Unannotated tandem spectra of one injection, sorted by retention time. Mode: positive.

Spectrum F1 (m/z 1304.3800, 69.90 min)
M/Z	I (%)
383.1894	7
504.5526	8
601.9077	7
862.3804	10
1177.1658	7
1216.4137	10
1268.5959	9
1286.2538	36
1287.3140	11
1304.3879	100

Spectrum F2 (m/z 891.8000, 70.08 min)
M/Z	I (%)
575.5969	32
576.7023	48
591.5770	62
592.5815	100
604.5451	27
619.6062	25
620.6161	58
856.9308	27
873.9182	29
874.8370	55

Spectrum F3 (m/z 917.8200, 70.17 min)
M/Z	I (%)
601.6228	41
602.6193	29
603.6287	24
617.6019	42
618.5554	100
620.7147	28
872.8815	23
882.8820	46
899.8530	31
900.7823	69

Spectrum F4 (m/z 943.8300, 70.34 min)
M/Z	I (%)
576.6764	31
604.6553	27
660.6589	28
662.7195	27
663.6234	32
687.6970	43
884.9791	53
901.9586	38
926.0420	100
927.0023	64

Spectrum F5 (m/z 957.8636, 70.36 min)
M/Z	I (%)
617.7570	18
631.4729	16
659.6562	17
702.9203	15
895.9454	39
898.7117	40
913.7931	31
923.9070	18
940.8319	100
941.9954	36

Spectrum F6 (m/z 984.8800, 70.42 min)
M/Z	I (%)
601.5642	19
602.5566	18
604.6257	22
921.9414	12
925.0021	18
926.0242	19
948.9369	15
966.0868	16
967.1447	100
968.1199	15

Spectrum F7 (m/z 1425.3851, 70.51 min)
M/Z	I (%)
324.9673	14
341.0468	23
341.9871	14
355.1353	100
356.1512	18
415.2875	17
429.1107	45
430.1616	48
503.0583	59
504.2308	30

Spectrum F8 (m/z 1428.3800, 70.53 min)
M/Z	I (%)
341.0389	35
355.1317	25
356.1638	65
358.2328	44
429.1826	100
430.1927	41
431.1808	33
432.1458	25
940.1335	29
1174.1945	25

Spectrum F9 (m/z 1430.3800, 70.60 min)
M/Z	I (%)
341.0952	62
358.1352	67
431.0900	34
432.0501	25
504.0269	23
505.2585	93
506.3058	49
1375.4677	100
1377.3513	72
1412.4497	46

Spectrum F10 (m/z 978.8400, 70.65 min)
M/Z	I (%)
601.6882	8
629.6787	7
632.6665	13
633.6538	14
656.6180	7
657.6449	9
679.6462	21
681.6312	9
943.9738	6
961.9197	100

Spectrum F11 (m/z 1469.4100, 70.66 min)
M/Z	I (%)
870.3577	44
918.9075	100
1237.5079	40
1295.4603	33
1386.3949	68
1391.2610	15
1410.2079	80

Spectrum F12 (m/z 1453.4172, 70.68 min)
M/Z	I (%)
476.5793	36
681.4258	30
752.5204	55
875.6388	35
1078.1526	30
1345.5221	98
1347.3171	68
1380.4043	59
1412.6716	74
1436.4819	100

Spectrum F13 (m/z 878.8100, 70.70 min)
M/Z	I (%)
576.5803	8
577.5712	35
578.5712	100
579.5847	100
603.6448	17
604.5952	53
605.5786	57
607.6244	7
860.9166	6
861.8337	29

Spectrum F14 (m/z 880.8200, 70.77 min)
M/Z	I (%)
578.5704	35
579.6024	77
580.5674	100
581.6407	68
599.6166	34
605.5793	44
606.5940	50
607.6653	38
625.5920	28
863.7891	32

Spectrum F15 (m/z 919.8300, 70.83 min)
M/Z	I (%)
552.6628	43
578.6538	44
592.8215	38
604.7289	61
620.7017	100
621.5602	54
623.3234	87
637.6407	45
901.9707	90
903.0083	98

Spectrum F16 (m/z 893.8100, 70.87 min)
M/Z	I (%)
577.5444	23
578.5211	55
592.5962	12
593.5972	17
594.5688	52
619.5558	69
620.6028	100
858.8976	23
875.7914	23
876.7565	35

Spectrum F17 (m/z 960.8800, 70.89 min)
M/Z	I (%)
365.3838	12
577.6462	14
619.6333	28
898.2125	14
900.9805	9
901.8242	11
915.8544	18
926.0786	49
943.0232	67
943.8644	100

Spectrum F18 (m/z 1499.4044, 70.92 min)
M/Z	I (%)
341.1098	27
355.0816	38
356.1104	9
415.0812	34
429.2313	100
430.5025	19
503.0728	48
504.2422	40
1158.4742	15
1244.3146	24

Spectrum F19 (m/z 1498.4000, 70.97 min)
M/Z	I (%)
327.0576	31
341.0665	33
355.0606	39
415.1217	20
428.4232	33
429.1369	100
503.1768	91
577.1678	21
725.2181	28
1094.1215	26

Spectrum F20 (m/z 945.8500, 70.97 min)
M/Z	I (%)
350.3189	52
577.5641	71
578.6377	55
603.6989	67
604.6472	48
617.6312	80
618.6520	100
689.7086	53
927.7278	78
929.1429	49

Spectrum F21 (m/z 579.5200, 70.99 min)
M/Z	I (%)
239.2152	64
240.2404	48
247.2214	22
248.2322	23
265.2430	88
266.2375	100
267.2422	33
321.2739	14
322.2788	19
504.5601	16

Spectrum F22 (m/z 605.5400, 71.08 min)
M/Z	I (%)
247.2782	25
248.2644	17
265.2874	100
266.2631	74
267.2543	18
321.2921	17
322.3006	15
339.3182	14
340.3232	21
530.5656	22

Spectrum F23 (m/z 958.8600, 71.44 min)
M/Z	I (%)
607.5597	9
608.5953	8
630.6395	6
655.6892	7
656.7273	11
657.7123	12
658.6975	10
659.6727	7
940.8267	16
941.8937	100

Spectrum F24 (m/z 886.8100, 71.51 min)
M/Z	I (%)
587.4885	35
600.5433	34
601.5472	87
602.5695	77
603.5646	50
604.5847	50
628.6407	36
629.6093	65
868.8660	52
869.8220	100

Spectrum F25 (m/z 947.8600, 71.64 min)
M/Z	I (%)
604.6495	55
606.6595	54
618.6569	94
619.5696	63
620.6323	80
648.7306	87
665.6765	52
902.8915	62
929.9515	100
930.9259	85

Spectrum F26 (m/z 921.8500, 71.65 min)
M/Z	I (%)
592.7202	9
605.6086	19
606.6455	52
619.5670	51
620.5798	100
621.6005	25
622.5846	54
886.9419	16
903.9326	21
904.9437	27

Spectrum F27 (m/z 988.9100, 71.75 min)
M/Z	I (%)
605.6512	30
606.6512	37
647.6433	26
704.6725	33
706.7211	34
928.7721	27
944.0219	28
970.2952	31
971.1935	100
972.0308	26

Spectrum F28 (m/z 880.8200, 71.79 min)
M/Z	I (%)
577.6031	24
578.5799	80
579.5690	100
580.5676	53
581.5772	52
605.6112	18
606.6167	71
607.5878	94
608.7747	2
863.9274	17

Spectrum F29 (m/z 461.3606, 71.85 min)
M/Z	I (%)
85.1151	26
99.1090	37
141.0236	68
148.9174	14
155.0788	51
289.0219	100
303.0816	84
307.1039	42
321.1439	33
443.3305	19

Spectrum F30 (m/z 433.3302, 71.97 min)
M/Z	I (%)
85.1126	32
127.0592	54
141.0420	63
148.9457	18
275.0546	100
289.1471	93
293.1362	30
307.1099	21
320.8972	34
322.8991	26

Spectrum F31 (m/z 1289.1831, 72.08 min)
M/Z	I (%)
317.3298	25
914.0100	31
1056.2236	31
1216.6133	50
1228.3794	39
1244.7083	29
1246.2668	30
1254.5200	33
1272.3716	100
1273.6831	40

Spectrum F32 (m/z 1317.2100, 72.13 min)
M/Z	I (%)
702.4395	12
1013.2100	12
1046.3097	17
1141.9684	16
1236.2488	13
1256.8846	58
1271.1410	13
1273.4790	16
1298.9744	93
1299.6737	100

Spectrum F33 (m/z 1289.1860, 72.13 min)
M/Z	I (%)
556.5647	21
759.7771	21
842.4645	16
1083.0404	14
1201.3351	15
1225.5183	29
1253.3879	15
1258.3236	20
1271.2491	100
1272.7404	19

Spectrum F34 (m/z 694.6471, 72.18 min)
M/Z	I (%)
369.4221	56
370.4129	58
613.5905	18
631.5596	50
634.6078	36
636.3027	22
649.5242	61
659.5564	13
676.6056	100
677.6460	71

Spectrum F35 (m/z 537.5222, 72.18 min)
M/Z	I (%)
141.1615	8
155.0719	8
169.1066	10
225.1827	15
263.2554	13
281.1852	47
282.0335	13
297.3033	14
504.2419	23
520.0013	100

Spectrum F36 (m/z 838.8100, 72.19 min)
M/Z	I (%)
537.5339	48
538.5734	52
539.6165	37
551.5593	41
564.6279	50
565.5938	100
653.6823	28
779.7103	73
820.8590	34
821.8022	81

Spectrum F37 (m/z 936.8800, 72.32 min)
M/Z	I (%)
606.6904	36
607.6385	54
608.6348	57
609.6256	29
633.6404	38
634.6498	60
635.6342	100
636.6274	68
637.6445	52
919.9377	74

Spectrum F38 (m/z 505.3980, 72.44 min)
M/Z	I (%)
281.1350	11
283.0500	13
417.3005	13
445.3636	12
447.4222	11
459.4802	15
460.4376	24
469.4917	18
487.4655	100
488.4103	29

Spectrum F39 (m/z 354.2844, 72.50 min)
M/Z	I (%)
103.0551	100
175.0373	67
336.3825	7
337.2061	32

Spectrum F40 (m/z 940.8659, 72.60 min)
M/Z	I (%)
600.7311	8
627.4733	8
628.6433	14
656.7090	10
657.7339	7
881.0011	10
897.4285	9
906.1350	7
922.9569	100
924.0117	28

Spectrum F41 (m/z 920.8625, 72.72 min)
M/Z	I (%)
95.0850	21
184.0734	100
606.5445	21
619.5412	19
620.5700	28
622.5770	25
624.4683	17
648.5938	23
724.9500	15
852.3118	16

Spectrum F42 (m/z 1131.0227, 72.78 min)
M/Z	I (%)
549.6614	10
575.6008	32
577.6299	76
601.6484	14
603.6097	43
829.9465	8
831.8221	63
857.8711	100
859.9581	8
1114.1710	8

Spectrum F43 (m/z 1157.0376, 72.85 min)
M/Z	I (%)
575.5261	23
577.5373	48
601.5523	34
603.5663	63
855.7996	19
857.7902	100
859.8414	13
883.7998	74
1139.2302	9
1140.1317	10

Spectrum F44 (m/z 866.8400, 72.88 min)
M/Z	I (%)
551.6075	26
565.5660	48
579.6454	44
593.6216	100
610.6646	54
612.7747	32
807.6702	45
808.7577	18
848.8817	80
849.8942	43

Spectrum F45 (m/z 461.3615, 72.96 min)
M/Z	I (%)
99.0821	29
113.1107	5
141.0889	68
149.0321	10
155.1027	49
289.1173	100
303.1381	83
307.1991	39
321.2437	28
443.3705	18

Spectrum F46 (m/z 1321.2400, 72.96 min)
M/Z	I (%)
1071.0591	10
1216.4169	10
1244.5107	10
1261.4061	23
1263.3666	11
1276.2920	11
1286.1552	12
1287.3245	17
1302.4794	43
1303.3865	100

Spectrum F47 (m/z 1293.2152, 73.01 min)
M/Z	I (%)
1041.9919	27
1133.2482	12
1135.4109	11
1230.3698	12
1233.3828	15
1236.6677	10
1248.4274	12
1257.5999	13
1274.7513	48
1275.4532	100

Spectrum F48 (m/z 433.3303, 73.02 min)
M/Z	I (%)
127.0635	61
141.0421	65
148.9532	17
275.0300	95
289.0772	100
293.1381	28
307.1892	27
320.8929	32
322.8816	28
415.4497	16

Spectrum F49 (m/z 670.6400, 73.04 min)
M/Z	I (%)
370.3978	15
414.2934	15
594.3223	15
607.4213	28
610.5775	18
612.5334	18
635.5958	13
652.5024	100
653.4528	73
654.1827	15

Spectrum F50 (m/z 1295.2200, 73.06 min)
M/Z	I (%)
874.7559	10
1041.8789	43
1042.9374	37
1043.9495	11
1164.6067	14
1221.6578	11
1232.7733	22
1235.4369	22
1277.3478	100
1278.5127	14

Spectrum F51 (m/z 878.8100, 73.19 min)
M/Z	I (%)
576.5938	4
577.6349	91
578.6217	36
579.6150	88
580.6516	4
603.6604	5
604.6870	22
605.6195	100
606.4704	6
861.8962	19

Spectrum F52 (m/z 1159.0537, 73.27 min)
M/Z	I (%)
575.6383	17
577.5609	59
579.6522	11
601.6329	11
603.5831	100
605.6140	41
857.7747	39
859.7953	72
885.9377	73
1141.3066	13

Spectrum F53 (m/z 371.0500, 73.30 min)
M/Z	I (%)
116.9681	41
118.9835	3
134.9785	2
159.0152	2
161.1326	2
184.8561	3
192.8971	2
195.0359	100
268.9496	8
310.9971	4

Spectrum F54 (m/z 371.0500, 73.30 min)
M/Z	I (%)
128.9962	13
147.0105	12
194.9547	26
241.2206	12
244.1725	12
259.1550	43
310.9609	12
329.0088	100
353.0423	39
355.0727	56

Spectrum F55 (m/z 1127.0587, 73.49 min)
M/Z	I (%)
463.5305	9
1064.0692	10
1067.0918	9
1080.7672	16
1082.3193	12
1091.3621	10
1092.3099	8
1108.3287	28
1109.3738	87
1110.1519	100

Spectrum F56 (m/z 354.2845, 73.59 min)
M/Z	I (%)
103.0316	100
175.0645	70
336.3778	7
337.1872	31

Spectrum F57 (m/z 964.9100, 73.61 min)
M/Z	I (%)
577.5604	27
578.5797	72
579.5529	56
662.7634	19
663.6581	44
664.7869	53
665.6667	85
690.6974	59
691.7028	100
947.9969	27

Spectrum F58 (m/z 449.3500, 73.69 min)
M/Z	I (%)
99.0286	22
141.0320	74
142.0637	56
143.0690	14
289.0862	41
290.1227	89
291.0987	100
308.1338	26
309.2705	32
431.3513	63

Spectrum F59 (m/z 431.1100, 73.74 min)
M/Z	I (%)
208.9217	12
210.9328	5
237.0186	83
318.9092	47
320.9251	100
343.0132	16
371.1130	8
412.2718	4
413.3106	25
414.2954	4

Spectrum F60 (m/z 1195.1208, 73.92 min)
M/Z	I (%)
421.4299	6
531.5902	5
551.5695	4
817.8578	5
885.9342	4
1021.9739	6
1096.1365	5
1176.2061	10
1177.4330	23
1178.1947	100

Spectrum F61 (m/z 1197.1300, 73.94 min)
M/Z	I (%)
341.3232	4
441.4334	4
532.5518	5
614.6731	5
694.7853	5
888.0018	5
1136.6704	5
1178.2496	11
1179.2913	64
1180.2142	100

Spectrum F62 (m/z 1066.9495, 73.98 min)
M/Z	I (%)
681.6183	8
719.8057	10
745.6768	21
765.7133	12
1006.2238	8
1007.0435	12
1031.9679	14
1048.2793	25
1049.1813	100
1050.0521	68

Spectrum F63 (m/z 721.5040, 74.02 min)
M/Z	I (%)
184.0725	11
633.4343	10
658.5330	8
661.4989	70
663.5869	16
664.5737	10
665.4385	12
703.1162	23
703.7449	100
704.7784	38

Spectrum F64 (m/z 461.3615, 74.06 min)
M/Z	I (%)
99.0956	39
113.1258	6
141.0852	71
149.1023	10
155.1141	49
289.1123	100
303.1099	99
307.1947	46
321.1794	29
443.2892	25

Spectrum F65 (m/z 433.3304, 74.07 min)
M/Z	I (%)
127.0350	58
141.0733	63
148.9451	19
275.0499	89
289.0630	100
293.1570	32
307.2467	21
320.9177	30
322.8905	22
415.3271	16

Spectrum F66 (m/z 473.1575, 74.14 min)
M/Z	I (%)
103.0754	3
116.9678	19
195.0355	100
237.0826	38
361.1582	4
417.2166	6

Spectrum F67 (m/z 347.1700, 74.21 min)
M/Z	I (%)
123.0972	13
193.1607	10
237.1188	13
287.1799	17
289.2238	17
303.3692	8
305.0331	13
311.2372	12
329.1878	100
330.1516	30

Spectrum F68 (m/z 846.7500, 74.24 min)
M/Z	I (%)
547.5023	43
549.6107	42
573.5358	64
575.5484	100
577.6217	5
601.6306	23
603.6617	4
811.8782	11
828.9366	14
829.8021	58

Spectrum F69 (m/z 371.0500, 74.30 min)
M/Z	I (%)
116.9680	15
159.0147	3
192.8970	2
195.0358	100
268.9494	9
310.9967	10
329.0071	12
353.0438	4
371.0541	5

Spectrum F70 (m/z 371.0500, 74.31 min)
M/Z	I (%)
128.9580	14
147.0149	12
194.9829	25
241.1706	10
259.2199	49
295.0358	11
311.1323	12
329.0278	100
353.1900	32
355.0941	68

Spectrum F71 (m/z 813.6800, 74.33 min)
M/Z	I (%)
183.9748	100
184.8946	3
628.5950	12
630.8624	2
753.6520	4
755.6364	4
767.6940	5
777.8423	3
795.7123	64
796.6624	6

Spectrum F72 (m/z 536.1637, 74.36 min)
M/Z	I (%)
100.1121	12
149.0447	72
167.0553	15
221.0839	13
281.0509	85
299.0615	100
326.9655	10
344.9758	35
359.0284	14
415.0363	18

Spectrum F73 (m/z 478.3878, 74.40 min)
M/Z	I (%)
415.2426	4
418.4508	3
420.4339	2
433.2950	100
433.9575	5
460.3607	24
461.3116	9

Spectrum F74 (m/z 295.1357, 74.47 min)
M/Z	I (%)
123.1007	10
149.1546	11
179.2165	6
235.1154	13
237.0849	37
249.2073	6
253.2082	10
259.2253	14
276.1567	6
277.1870	100

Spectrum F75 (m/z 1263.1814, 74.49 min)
M/Z	I (%)
463.4347	7
531.5816	4
681.7607	5
749.8725	4
817.9056	5
885.9219	7
953.9678	6
1244.4110	8
1245.3478	14
1246.2554	100

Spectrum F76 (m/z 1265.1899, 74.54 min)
M/Z	I (%)
359.2985	4
383.2522	4
411.4668	4
450.5214	5
547.6797	4
901.9993	5
1023.9955	6
1098.2444	4
1166.2466	4
1248.1968	100

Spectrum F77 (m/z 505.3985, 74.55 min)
M/Z	I (%)
417.3843	9
445.3320	20
447.4387	10
459.5432	9
460.3567	7
469.4354	7
470.3185	12
486.5459	7
487.4781	100
488.4029	26

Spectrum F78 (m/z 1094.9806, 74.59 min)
M/Z	I (%)
773.9541	22
1035.3269	25
1037.1708	20
1050.2031	16
1050.8094	15
1059.2085	14
1063.3413	14
1076.5175	84
1077.1550	100
1078.1119	55

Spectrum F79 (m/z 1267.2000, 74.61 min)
M/Z	I (%)
479.6997	11
818.5145	11
1014.7986	17
1168.3623	16
1222.2041	19
1231.5303	24
1232.5270	16
1249.5527	100
1250.2939	95
1251.0275	11

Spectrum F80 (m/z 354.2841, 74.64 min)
M/Z	I (%)
103.0829	100
175.0595	70
336.4034	7
337.2329	32

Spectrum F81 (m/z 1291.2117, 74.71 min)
M/Z	I (%)
937.0615	8
1146.4399	13
1204.2626	12
1218.4377	8
1232.3870	31
1233.4186	13
1248.2979	12
1256.5256	10
1274.3086	100
1275.0454	9

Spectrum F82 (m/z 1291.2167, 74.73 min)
M/Z	I (%)
922.5142	16
1084.2212	23
1229.4474	22
1231.2013	25
1233.2729	25
1234.4371	16
1256.4166	28
1272.6678	65
1273.5067	100
1274.4398	36

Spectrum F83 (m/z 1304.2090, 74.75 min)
M/Z	I (%)
1215.4786	7
1216.3749	8
1244.5842	26
1250.5193	8
1258.4915	15
1262.4025	9
1268.7654	20
1277.1141	9
1285.3684	33
1286.4857	100

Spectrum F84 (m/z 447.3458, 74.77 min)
M/Z	I (%)
99.0984	15
141.1006	67
148.9902	5
289.0504	100
307.1837	30

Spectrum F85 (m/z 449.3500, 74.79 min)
M/Z	I (%)
85.1177	29
99.1354	20
141.1068	82
142.1398	64
289.0674	36
290.1881	100
291.1736	89
308.1841	28
309.2006	28
431.4109	70

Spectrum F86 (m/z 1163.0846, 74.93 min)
M/Z	I (%)
861.8862	100
862.7869	3
889.8811	92
918.0333	5
1145.0380	6
1146.0951	3

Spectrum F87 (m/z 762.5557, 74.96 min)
M/Z	I (%)
100.1121	100
124.9996	4
184.0731	90
185.0768	4
439.2021	4
495.2652	23
551.3267	11
607.3884	3

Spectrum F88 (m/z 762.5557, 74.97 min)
M/Z	I (%)
183.9788	18
577.6505	4
607.4753	12
663.4871	100
664.5723	3
702.5996	4
717.7178	3
744.0957	7
744.8253	17
745.7822	9

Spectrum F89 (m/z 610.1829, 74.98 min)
M/Z	I (%)
100.1121	7
149.0447	18
221.0841	27
239.0947	12
281.0511	15
285.0096	27
299.0616	18
355.0696	100
400.9846	12
415.0368	8

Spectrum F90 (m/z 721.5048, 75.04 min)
M/Z	I (%)
183.9058	23
591.3348	12
595.4713	9
647.5284	9
661.4220	54
663.4860	28
685.5033	10
703.0087	43
703.7390	100
704.6807	25

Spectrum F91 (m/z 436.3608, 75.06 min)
M/Z	I (%)
100.0819	59
322.9032	4
337.1371	3
376.1213	4
391.2361	100
401.3343	3
417.4893	4
418.3795	22
419.3979	6
436.3641	6

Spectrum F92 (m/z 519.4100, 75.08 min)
M/Z	I (%)
420.3198	11
445.2396	9
459.4027	13
461.3969	11
473.7440	7
474.4656	6
483.5319	10
500.5608	5
501.4731	100
502.4041	21

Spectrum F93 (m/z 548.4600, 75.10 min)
M/Z	I (%)
306.0881	21
448.3842	17
449.4322	48
475.3813	14
488.5046	21
490.4308	19
503.4538	17
512.5173	13
530.4594	100
531.4633	49

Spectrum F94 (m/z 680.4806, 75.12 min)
M/Z	I (%)
568.3300	7
606.5059	6
608.5220	6
617.6731	5
624.5200	35
635.5941	6
644.5925	5
645.7238	9
662.5383	100
663.5713	22

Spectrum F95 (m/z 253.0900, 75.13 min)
M/Z	I (%)
100.1121	6
108.9265	43
116.9680	4
126.9370	11
132.9628	16
150.9732	5
168.9838	100
195.0355	3
211.0306	20
235.1667	4

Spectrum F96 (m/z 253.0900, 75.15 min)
M/Z	I (%)
137.1333	3
151.1441	3
169.0423	8
193.0177	15
195.0109	12
207.2024	6
211.0112	100
217.2093	9
235.1570	52
236.0666	3

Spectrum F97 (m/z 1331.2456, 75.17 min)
M/Z	I (%)
619.6814	5
668.6259	9
816.8086	5
886.9399	5
1105.2384	6
1159.1818	8
1233.2054	12
1272.3423	7
1314.7792	13
1315.3862	100

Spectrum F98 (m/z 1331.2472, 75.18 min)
M/Z	I (%)
341.3726	4
409.4519	5
503.7355	5
735.9096	5
749.7853	7
835.9657	5
1090.1781	5
1158.1487	7
1313.3081	13
1314.3140	100

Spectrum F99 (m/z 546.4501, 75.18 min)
M/Z	I (%)
416.3850	2
447.2921	100
486.3264	2
488.5339	2
511.3663	4
528.4241	16
529.4171	20

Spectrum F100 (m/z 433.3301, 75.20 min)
M/Z	I (%)
85.0982	29
127.0720	55
141.0753	59
275.0676	100
289.0737	95
293.1006	24
307.1573	25
320.9255	33
322.8891	27
415.3481	15

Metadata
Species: Mus musculus
MS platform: LTQ Orbitrap Velos
Preparation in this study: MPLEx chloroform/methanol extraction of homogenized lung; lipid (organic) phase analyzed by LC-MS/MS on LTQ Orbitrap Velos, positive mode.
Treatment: mock infection (PBS)
Material: lung
Method: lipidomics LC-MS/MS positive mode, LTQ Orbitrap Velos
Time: 1 days
Data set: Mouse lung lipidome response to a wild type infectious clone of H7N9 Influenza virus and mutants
